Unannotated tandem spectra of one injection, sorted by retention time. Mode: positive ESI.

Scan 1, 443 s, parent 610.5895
59.063 : 16, 85.106 : 1, 131.086 : 1, 135.115 : 1,
261.218 : 2, 264.271 : 3, 281.052 : 2, 281.112 : 1,
282.280 : 1, 283.261 : 4, 299.061 : 1, 311.252 : 6,
312.258 : 2, 313.278 : 5, 314.277 : 2, 314.285 : 2,
315.286 : 3, 335.261 : 2, 336.265 : 3, 337.261 : 5,
337.281 : 1, 339.280 : 1, 534.512 : 10, 575.489 : 50,
575.537 : 2, 593.492 : 3, 593.516 : 3, 610.587 : 100

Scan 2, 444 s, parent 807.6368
184.073 : 5, 185.077 : 1, 579.532 : 1, 624.566 : 10,
720.561 : 1, 748.557 : 19, 762.589 : 1, 784.583 : 1,
785.644 : 1, 786.606 : 1, 805.052 : 1, 807.629 : 100

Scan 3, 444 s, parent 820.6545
184.073 : 44, 762.599 : 100, 817.969 : 1

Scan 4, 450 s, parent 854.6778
184.073 : 10, 796.618 : 100, 854.670 : 18

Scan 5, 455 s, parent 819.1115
146.980 : 1, 184.073 : 23, 185.076 : 3, 504.348 : 5,
506.354 : 3, 516.837 : 2, 605.558 : 2, 610.588 : 2,
613.562 : 3, 635.529 : 4, 635.560 : 1, 638.612 : 4,
656.595 : 3, 656.622 : 4, 676.988 : 2, 759.533 : 22,
760.583 : 72, 761.592 : 2, 767.511 : 1, 788.592 : 2,
788.621 : 6, 789.611 : 6, 810.562 : 2, 810.602 : 3,
811.591 : 3, 811.612 : 2, 811.647 : 3, 819.114 : 100

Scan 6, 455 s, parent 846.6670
184.073 : 10, 788.613 : 100, 846.660 : 21

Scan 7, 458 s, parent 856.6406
184.073 : 12, 796.636 : 3, 797.624 : 1, 798.630 : 31,
856.643 : 100

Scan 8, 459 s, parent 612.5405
221.085 : 1, 239.236 : 1, 264.240 : 2, 265.244 : 1,
283.052 : 1, 311.256 : 3, 312.261 : 6, 313.271 : 13,
314.278 : 16, 315.281 : 10, 337.274 : 7, 338.277 : 14,
339.283 : 14, 340.293 : 8, 341.295 : 4, 355.069 : 4,
356.072 : 2, 357.068 : 5, 402.988 : 2, 417.034 : 2,
575.503 : 3, 576.506 : 3, 577.507 : 100, 579.133 : 1,
595.519 : 6, 612.543 : 47

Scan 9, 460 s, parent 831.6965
184.073 : 24, 185.076 : 1, 772.618 : 1, 773.645 : 60,
829.013 : 1, 831.692 : 100

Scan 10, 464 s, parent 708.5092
383.138 : 1, 439.201 : 3, 495.265 : 15, 551.328 : 22,
607.388 : 29, 651.201 : 1, 663.453 : 59, 666.156 : 1,
667.232 : 11, 706.244 : 1, 708.511 : 100

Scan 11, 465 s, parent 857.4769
116.968 : 3, 184.073 : 15, 185.073 : 1, 195.036 : 53,
798.623 : 2, 799.654 : 81, 857.480 : 100

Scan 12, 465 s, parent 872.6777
184.073 : 11, 814.631 : 100, 872.666 : 46

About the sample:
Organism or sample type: Homo sapiens
Sample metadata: clinical group: stopped therapy within 6 months due to arthralgia; time: baseline; treatment: before aromatase inhibitor therapy; method: positive mode; material: serum
Dataset: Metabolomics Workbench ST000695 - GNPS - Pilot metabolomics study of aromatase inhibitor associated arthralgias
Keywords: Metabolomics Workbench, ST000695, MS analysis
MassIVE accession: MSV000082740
